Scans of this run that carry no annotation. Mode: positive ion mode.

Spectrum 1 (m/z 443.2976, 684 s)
117.1447,11
193.0696,10
200.1319,10
200.2392,51
225.1028,9
270.3254,8
356.1305,9
400.2534,10
441.4810,10
443.2974,100

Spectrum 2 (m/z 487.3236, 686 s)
130.1629,7
144.1729,18
200.2379,100
201.2425,16
202.2422,7
242.2837,5
256.2998,6
270.3201,13
271.3188,9
487.3260,69

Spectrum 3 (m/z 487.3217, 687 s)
116.1479,6
144.1718,8
200.2364,100
201.2381,8
228.2744,5
256.3024,6
270.3114,24
271.3138,11
424.2996,5
487.3208,72

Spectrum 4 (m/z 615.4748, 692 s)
57.9407,2
150.0156,3
200.0421,3
200.2395,12
201.2449,2
270.3167,100
271.3199,26
272.3227,3
393.2026,2
569.4290,4

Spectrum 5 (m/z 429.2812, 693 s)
130.1618,9
141.8875,6
170.1223,6
187.9993,9
200.2397,31
324.3505,6
343.1227,7
390.1968,9
425.3511,6
429.2845,100

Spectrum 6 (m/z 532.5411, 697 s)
186.2215,10
200.2377,23
201.2405,11
228.2650,7
256.3004,11
270.3164,100
271.3197,41
272.3203,7
298.3459,24
299.3477,6

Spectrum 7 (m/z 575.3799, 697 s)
169.7982,5
200.2369,15
228.2699,14
229.2747,12
242.2817,5
270.3159,100
271.3187,49
272.3125,6
559.5673,6
575.3730,39

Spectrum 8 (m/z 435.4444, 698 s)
116.1437,2
200.2389,100
201.2416,15
270.3150,12

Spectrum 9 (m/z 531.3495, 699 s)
186.2215,5
195.0994,4
200.2377,31
201.2394,8
242.2871,6
256.2993,5
270.3156,100
271.3192,16
298.3448,17
531.3491,36

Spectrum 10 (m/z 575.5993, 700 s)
194.8218,4
200.2366,10
201.2400,7
210.1785,4
228.2699,17
242.2762,6
270.3155,100
271.3205,35
298.3523,11
299.3486,7

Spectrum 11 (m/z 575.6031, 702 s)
87.9231,4
125.0134,4
146.9658,4
159.2038,3
200.2380,30
228.2693,21
229.2773,7
270.3156,100
271.3176,26
272.3274,4

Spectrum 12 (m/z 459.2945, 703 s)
172.1137,5
186.2207,6
200.1879,4
200.2380,100
201.2416,7
228.2657,5
243.2859,4
270.3174,17
457.3349,4
459.2926,17

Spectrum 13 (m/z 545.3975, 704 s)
200.2388,100
201.2416,13
202.2443,3
270.3159,16
271.3198,4

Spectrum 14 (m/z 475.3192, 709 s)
116.1415,3
130.1599,3
200.2382,100
201.2422,23
242.2843,12
270.3138,6
473.3048,6

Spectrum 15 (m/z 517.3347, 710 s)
130.1613,15
172.2061,22
200.2361,59
201.2370,17
242.2841,66
243.2820,13
256.2974,30
270.3153,25
284.3414,12
517.3322,100

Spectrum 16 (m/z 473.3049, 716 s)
116.1453,2
200.2381,100
201.2410,12
202.8001,2
270.3126,3
473.3083,18

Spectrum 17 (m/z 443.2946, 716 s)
122.9722,10
130.1611,11
172.1185,9
200.2367,73
201.2380,14
367.0906,8
388.4222,8
427.3397,9
441.2273,16
443.2947,100

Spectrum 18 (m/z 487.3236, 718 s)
144.1764,8
200.2384,100
201.2409,18
242.2774,7
256.2993,8
270.3167,19
271.3230,6
286.1191,4
298.3490,5
487.3253,51

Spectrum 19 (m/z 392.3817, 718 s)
116.1450,11
128.1411,4
130.1638,8
144.1766,5
170.1220,4
200.2380,100
201.2405,23
208.1030,4
223.0584,4
345.1133,4

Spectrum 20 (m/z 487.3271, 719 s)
128.1024,5
130.1647,5
144.1762,11
200.2398,100
201.2423,9
214.2599,5
228.2697,8
256.3070,7
270.3206,11
487.3282,73

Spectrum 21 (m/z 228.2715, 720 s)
86.9425,10
100.1163,10
116.1439,65
117.9829,11
118.9713,10
119.9789,10
144.1774,15
163.9683,9
219.0148,9
228.2708,100

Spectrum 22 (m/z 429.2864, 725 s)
56.8986,11
128.1519,14
130.1623,10
172.2115,9
200.2375,47
284.0470,9
341.1354,10
383.1088,10
411.3718,11
429.2872,100

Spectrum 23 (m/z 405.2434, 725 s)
52.0280,12
128.1407,15
130.1614,100
131.1759,8
172.2115,7
191.0873,8
200.2389,40
201.2408,7
219.1026,10
242.2915,12

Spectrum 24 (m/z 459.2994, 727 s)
116.1439,4
179.7953,3
200.2392,100
201.2431,5
202.2420,3
209.0977,2
228.2679,5
270.3164,13
457.3647,3
459.2931,11

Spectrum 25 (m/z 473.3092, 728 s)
116.1495,4
130.1590,3
200.2395,100
201.2423,12
242.2868,4
270.3175,3
473.3098,17

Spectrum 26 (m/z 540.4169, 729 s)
92.1139,14
200.2389,100
201.2462,21
242.3004,25
270.3237,60
271.3236,14
441.8093,22
459.8193,13
497.2809,15
525.3107,14

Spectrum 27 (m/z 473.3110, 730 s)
116.1438,3
130.1610,4
200.2387,100
201.2436,12
242.2814,3
270.3174,4
473.3119,21

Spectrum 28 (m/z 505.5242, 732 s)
186.2205,3
200.2419,10
242.2903,5
270.3176,100
271.3200,21
272.3225,3
503.3200,5

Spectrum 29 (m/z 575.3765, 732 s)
180.2296,5
200.2398,25
228.2726,28
229.2735,5
230.9657,5
245.7436,5
270.3176,100
271.3192,15
298.3498,5
575.3739,33

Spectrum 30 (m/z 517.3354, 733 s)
172.2090,24
173.2120,10
200.2398,81
201.2461,22
242.2833,20
244.2313,13
256.2990,20
270.3158,14
271.3244,17
517.3371,100

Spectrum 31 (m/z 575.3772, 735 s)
86.0029,5
116.1445,5
200.2368,28
228.2726,23
229.2782,9
270.3187,100
271.3181,19
284.3321,5
298.3430,6
575.3777,51

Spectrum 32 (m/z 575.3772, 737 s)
186.2250,9
200.2389,41
201.2461,9
221.0948,8
228.2682,34
242.2833,13
270.3162,100
271.3221,37
299.3543,11
575.3788,52

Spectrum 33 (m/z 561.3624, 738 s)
130.1570,15
200.2369,21
201.2431,17
256.3035,12
257.3048,10
270.3190,43
271.3203,14
298.3465,15
459.8061,12
561.3600,100

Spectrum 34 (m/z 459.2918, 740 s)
97.1345,3
144.1718,2
191.9772,2
200.2386,100
201.2422,5
241.1000,2
270.3174,11
271.3393,5
457.3499,5
459.2894,12

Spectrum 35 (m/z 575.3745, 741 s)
122.0654,5
174.8540,5
200.2363,31
201.2402,9
228.2692,19
230.2722,8
270.3154,100
271.3177,23
298.3353,8
575.3725,39

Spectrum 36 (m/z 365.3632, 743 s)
70.0747,4
77.8854,4
102.1291,6
116.1402,12
127.9405,4
200.0549,4
200.2356,100
201.2403,10
202.2460,5
304.1685,5

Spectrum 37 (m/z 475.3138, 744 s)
116.1412,2
128.1429,2
130.1579,4
200.2363,100
201.2398,19
202.2428,2
242.2826,9
243.2851,3
270.3153,3
473.3027,14

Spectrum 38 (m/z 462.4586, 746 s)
116.1409,2
200.2361,100
201.2402,18
228.2682,5
270.3127,10

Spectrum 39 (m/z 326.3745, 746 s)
76.9305,14
102.1256,16
160.8593,11
200.2365,12
202.2470,11
214.2488,48
230.8578,17
235.8982,16
243.8802,12
326.3731,100

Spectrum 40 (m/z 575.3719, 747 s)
186.2215,8
200.2359,24
201.2408,17
228.2638,20
229.2707,9
270.3132,100
271.3169,21
298.3305,6
298.3545,7
575.3702,53

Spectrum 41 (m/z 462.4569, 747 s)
117.1498,3
186.2200,3
200.2363,100
201.2392,15
228.2654,5
270.3124,12
271.3150,3
459.2910,2

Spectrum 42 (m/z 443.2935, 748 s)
116.1430,8
134.0071,8
172.2022,9
200.2349,57
201.2415,13
228.2666,8
236.0622,7
317.2581,8
441.2504,7
443.2920,100

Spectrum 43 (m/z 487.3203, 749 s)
144.1723,7
185.0082,5
200.2361,100
201.2402,18
202.2413,9
203.0308,6
228.2642,8
270.3149,21
271.3161,8
487.3211,65

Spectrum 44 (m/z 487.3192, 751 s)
121.0764,5
144.1721,7
146.1095,5
200.2361,100
201.2393,20
228.2666,8
242.2827,6
256.2996,5
270.3137,13
487.3200,67

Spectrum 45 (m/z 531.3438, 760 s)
130.1678,4
185.2056,5
186.2184,4
195.0472,5
200.2362,33
256.2943,5
270.3131,100
271.3152,28
298.3442,6
531.3470,35

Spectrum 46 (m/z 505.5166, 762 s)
158.1884,3
186.2182,4
200.2374,13
201.2421,2
228.2627,3
242.2802,8
270.3131,100
271.3154,20
503.3127,8
503.3564,3

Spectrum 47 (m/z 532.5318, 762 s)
82.0355,3
186.2229,9
200.2362,18
201.2395,8
228.2726,5
256.2973,7
270.3134,100
271.3156,21
272.3152,4
341.1808,3

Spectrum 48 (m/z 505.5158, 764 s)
186.2180,6
200.2370,15
201.2394,4
228.2701,2
242.2808,7
270.3130,100
271.3155,24
272.3227,2
503.3135,4

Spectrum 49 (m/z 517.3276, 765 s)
174.2150,11
200.1296,12
200.2366,53
201.2431,29
242.2859,26
243.2840,12
256.2964,33
270.3116,16
271.3141,12
517.3280,100

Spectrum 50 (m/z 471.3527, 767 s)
57.9157,4
135.1070,4
193.0674,4
200.2354,100
201.2486,8
214.2533,4
238.0607,4
252.8706,4
256.3182,5
270.3104,6

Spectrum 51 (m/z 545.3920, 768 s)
116.1428,2
200.2363,100
201.2395,20
202.2448,2
270.3121,15
271.3173,4

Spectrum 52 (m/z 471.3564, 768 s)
46.0741,5
97.0963,5
107.0483,4
107.0997,6
116.1393,4
158.0331,7
199.0344,4
200.2365,100
201.2374,10
409.1339,4

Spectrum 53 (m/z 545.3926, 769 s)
200.2360,100
201.2387,18
270.3130,15
271.3172,4

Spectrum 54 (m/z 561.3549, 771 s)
200.2364,55
238.7851,12
256.3018,10
270.3122,54
271.3203,19
298.3456,41
327.3821,11
459.8179,12
496.8286,10
561.3542,100

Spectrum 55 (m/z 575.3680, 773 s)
144.9183,10
200.2347,32
227.9994,9
228.2672,37
229.2707,9
242.2895,11
270.3133,100
271.3170,34
298.3358,16
575.3653,93

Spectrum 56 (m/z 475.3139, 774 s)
116.1440,3
200.2358,100
201.2390,12
202.2388,3
242.2807,4
270.3128,5
473.3013,14

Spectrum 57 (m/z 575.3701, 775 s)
116.1451,13
191.9862,12
200.2351,43
201.2343,15
228.2654,15
270.1361,10
270.3122,100
271.3152,18
298.3434,17
575.3704,91

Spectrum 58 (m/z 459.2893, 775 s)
127.8685,3
156.1868,3
175.0740,3
186.2216,6
200.2364,100
201.2418,8
234.0934,4
270.3119,11
457.3135,5
459.2865,14

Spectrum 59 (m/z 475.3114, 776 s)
116.1451,3
130.1607,3
200.2364,100
201.2391,11
242.2834,9
243.2922,5
270.3150,5
473.3010,14

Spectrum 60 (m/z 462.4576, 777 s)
200.2370,100
201.2391,12
202.2442,2
270.3124,13

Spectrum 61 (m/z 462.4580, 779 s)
116.1423,6
200.2359,100
201.2399,21
202.2449,2
270.3102,11
271.3174,5

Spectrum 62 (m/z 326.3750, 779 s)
115.9652,12
130.1647,11
132.1635,12
200.2371,12
210.8829,12
214.2541,52
215.2539,12
243.9267,20
279.2450,11
326.3721,100

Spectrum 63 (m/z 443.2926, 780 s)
151.1504,6
171.0184,5
186.0886,6
200.1408,7
200.2369,53
201.2370,5
242.2996,5
256.2991,6
397.2897,8
443.2919,100

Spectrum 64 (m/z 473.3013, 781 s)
130.1564,4
151.8722,2
160.0284,3
174.9951,2
199.0092,3
200.2360,100
201.2393,12
202.2470,3
270.3180,5
473.3035,30

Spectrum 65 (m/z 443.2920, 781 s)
184.2169,9
191.0619,7
200.2383,44
211.7902,7
270.3060,14
302.1128,7
374.3865,8
398.2907,8
439.4651,7
443.2931,100

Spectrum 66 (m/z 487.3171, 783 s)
95.1009,6
144.1705,6
200.2358,100
201.2398,19
228.2635,14
270.3141,14
298.2556,6
298.3689,6
441.3297,6
487.3163,59

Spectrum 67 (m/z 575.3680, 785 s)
178.9510,10
200.2381,24
228.2644,49
242.2858,16
269.0525,11
270.3121,100
271.3164,16
466.4441,10
477.8508,11
575.3689,78

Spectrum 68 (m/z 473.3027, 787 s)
116.1437,5
128.1159,2
130.1548,2
184.2007,3
199.9047,3
200.2364,100
201.2381,13
221.1985,2
270.3076,4
473.3037,23

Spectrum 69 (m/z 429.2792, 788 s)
116.0466,11
130.1602,12
144.1752,10
200.2325,19
201.2391,18
242.1109,9
242.2748,9
353.1953,9
409.6648,11
429.2773,100

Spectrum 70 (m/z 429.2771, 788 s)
130.1579,10
142.9889,11
200.2322,40
201.2391,10
215.1446,13
266.7490,9
270.3169,13
301.3566,12
427.0037,10
429.2756,100

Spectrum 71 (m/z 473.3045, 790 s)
98.1017,3
116.1403,3
130.1552,10
135.1162,3
155.0313,3
200.2363,100
201.2395,14
202.2413,3
270.3146,3
473.3034,36

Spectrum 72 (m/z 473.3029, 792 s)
55.8975,2
130.1578,4
144.1750,3
173.1331,2
199.8418,2
200.2362,100
201.2395,13
202.2477,5
270.3145,4
473.3036,43

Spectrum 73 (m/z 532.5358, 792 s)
186.2155,4
200.2344,14
201.2381,4
242.2934,3
256.2926,7
270.2524,3
270.3138,100
271.3153,22
272.3158,2
298.3432,6

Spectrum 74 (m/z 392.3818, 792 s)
101.1252,4
102.1291,3
116.1403,11
128.1384,3
157.1273,3
194.1294,3
200.2354,100
201.2384,10
202.7751,3
228.2545,3

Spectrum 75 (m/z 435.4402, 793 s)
116.1432,4
200.2366,100
201.2380,20
202.2402,2
270.3132,11

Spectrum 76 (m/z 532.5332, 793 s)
186.2206,5
200.2359,15
201.2361,5
208.0721,2
256.2935,7
270.3139,100
271.3168,21
272.3194,3
298.3453,3
299.3506,3

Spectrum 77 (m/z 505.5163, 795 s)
186.2196,5
200.2338,12
228.2635,2
242.2816,4
243.2880,2
270.3139,100
271.3157,19
503.3100,7

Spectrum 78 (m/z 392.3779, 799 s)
69.8968,4
116.1431,4
125.1365,4
130.1563,13
131.1622,4
177.0948,7
200.2358,100
201.2380,13
345.1170,4
390.3271,4

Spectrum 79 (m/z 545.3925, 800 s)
200.2360,100
201.2392,19
270.3125,16
271.3176,3

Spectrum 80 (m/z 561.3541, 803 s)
103.9835,12
130.1533,10
173.9685,10
200.2357,25
233.2093,10
256.2933,15
270.3111,30
298.3426,32
373.8098,10
561.3561,100

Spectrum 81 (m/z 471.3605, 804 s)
125.1076,5
128.1408,8
130.1692,5
134.0808,6
144.1712,6
156.8160,5
157.0092,6
186.2133,6
200.2350,100
201.2352,11

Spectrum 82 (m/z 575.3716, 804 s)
200.2364,52
201.2435,10
228.2671,23
229.2082,10
270.3120,91
271.3138,35
298.3415,16
513.3391,9
573.3798,9
575.3706,100

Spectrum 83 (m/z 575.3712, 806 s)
49.9155,11
200.2354,34
201.2356,24
228.2687,38
229.2744,10
242.2858,10
270.3120,61
271.3190,16
437.3591,9
575.3675,100

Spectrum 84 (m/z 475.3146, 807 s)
87.9538,2
116.1440,4
155.9658,2
186.2215,2
200.2361,100
201.2388,10
242.2833,4
243.2882,3
270.3113,7
473.3020,27

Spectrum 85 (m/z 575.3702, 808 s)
152.8585,10
170.0917,9
200.2355,40
201.2390,21
228.2679,44
229.2702,22
242.2817,8
270.3137,100
271.3199,22
575.3759,71

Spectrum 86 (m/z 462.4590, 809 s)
116.1453,3
200.2362,100
201.2398,17
202.2394,3
228.2674,3
270.3141,11
271.3149,2
460.2824,2

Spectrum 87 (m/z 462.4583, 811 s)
116.1433,4
200.2361,100
201.2379,14
270.3118,10
271.3115,3

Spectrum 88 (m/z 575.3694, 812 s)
116.1472,9
187.2237,10
200.2332,42
228.2696,32
270.3112,100
271.3129,36
298.3429,14
314.2997,11
483.1667,9
575.3683,68

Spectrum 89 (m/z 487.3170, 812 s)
94.0879,5
130.1560,6
144.1769,8
200.2364,100
201.2403,9
214.2504,7
228.2661,12
256.2927,7
270.3121,13
487.3186,57

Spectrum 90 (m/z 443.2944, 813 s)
128.1429,10
163.0855,10
185.2192,10
200.2347,52
201.2326,15
202.2357,7
243.2845,9
397.2825,14
398.2867,10
443.2914,100

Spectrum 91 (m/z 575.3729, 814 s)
186.2188,7
200.2342,32
228.2095,7
228.2666,24
242.2811,19
256.3039,7
270.3124,100
271.3160,38
573.3873,9
575.3713,72

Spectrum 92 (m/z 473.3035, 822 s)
116.1444,5
117.1477,3
121.1048,3
128.1474,3
172.1120,3
200.2365,100
201.2390,14
270.3127,4
276.1115,3
473.2991,36

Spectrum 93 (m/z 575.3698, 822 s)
141.9260,13
200.2370,48
201.2385,18
228.2667,14
229.2693,22
270.3141,100
271.3174,13
272.3196,12
573.3839,14
575.3695,56

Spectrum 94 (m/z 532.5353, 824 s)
186.2169,2
200.2356,13
228.2635,2
256.2987,4
270.2263,2
270.3122,100
271.3167,24
272.3210,2
298.3430,3
497.5288,2

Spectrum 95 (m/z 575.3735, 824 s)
122.9713,10
200.2366,28
201.2447,8
228.2674,37
229.2700,8
242.2810,12
270.3142,100
271.3138,21
298.3438,13
575.3721,80

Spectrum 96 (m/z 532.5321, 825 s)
144.1739,3
186.2187,5
200.2367,14
201.2366,5
256.2945,3
270.3130,100
271.3174,21
272.3163,4
298.3417,3
299.3463,3

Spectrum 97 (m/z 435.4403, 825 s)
186.2225,3
200.2364,100
201.2395,20
202.2445,3
242.2823,4
270.3122,10
271.3074,4

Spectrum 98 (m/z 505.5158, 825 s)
186.2275,4
200.2352,31
201.2368,7
228.2658,6
242.2825,10
243.2803,6
270.3126,100
271.3160,32
272.3205,3
503.3116,8

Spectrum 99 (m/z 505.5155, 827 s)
182.9914,2
186.2148,3
200.2371,23
227.8853,2
228.2638,5
242.2834,11
243.2823,3
270.3120,100
271.3179,21
503.3112,7

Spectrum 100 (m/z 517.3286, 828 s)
172.2072,23
200.2370,69
201.2411,37
242.2823,32
243.2894,15
256.2999,24
270.3124,14
271.3082,14
515.3537,14
517.3308,100

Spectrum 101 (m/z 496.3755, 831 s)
152.9937,13
155.0412,13
158.8913,12
171.9686,14
199.0176,11
200.2356,100
201.2411,11
215.0600,12
356.1752,11
423.1759,13

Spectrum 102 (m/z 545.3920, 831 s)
200.2362,100
201.2393,20
270.3130,13
271.3147,3

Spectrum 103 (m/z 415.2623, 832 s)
76.0474,11
89.0646,13
106.0572,11
108.0873,14
144.1679,10
200.2348,100
201.2371,21
219.8761,11
241.2641,10
415.2629,24

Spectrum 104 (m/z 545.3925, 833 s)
200.2361,100
201.2389,16
270.3138,12
271.3170,3

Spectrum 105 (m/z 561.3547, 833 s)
130.1597,17
200.2365,58
201.2384,14
228.2688,15
256.2991,10
270.3114,29
271.3167,13
298.3456,34
477.8184,12
561.3539,100

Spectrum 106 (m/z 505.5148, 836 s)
186.2208,4
200.2351,15
201.2404,2
242.2800,7
270.3133,100
271.3172,22
272.3199,3
503.3130,5

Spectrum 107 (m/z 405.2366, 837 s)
130.1592,100
131.1624,11
132.1635,12
172.2018,11
179.1983,11
200.2364,45
201.2401,14
243.2873,11
256.2981,13
270.3120,12

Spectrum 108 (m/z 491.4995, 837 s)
144.1789,24
200.2361,100
201.2375,57
228.2677,48
256.2960,36
257.3007,25
270.3130,23
271.3145,14
488.3282,16
489.3026,11

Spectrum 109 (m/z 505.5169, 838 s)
186.2210,3
200.2354,12
201.2382,2
242.2818,2
270.3138,100
271.3164,22
272.3185,2

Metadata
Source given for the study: environmental samples
Acquired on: maXis
Preparation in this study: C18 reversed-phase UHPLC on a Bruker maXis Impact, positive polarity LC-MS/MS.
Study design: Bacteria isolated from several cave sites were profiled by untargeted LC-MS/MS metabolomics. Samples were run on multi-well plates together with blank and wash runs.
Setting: cave
Material: bacterial isolate
Project: Cave Bacteria Metabolic Profiling
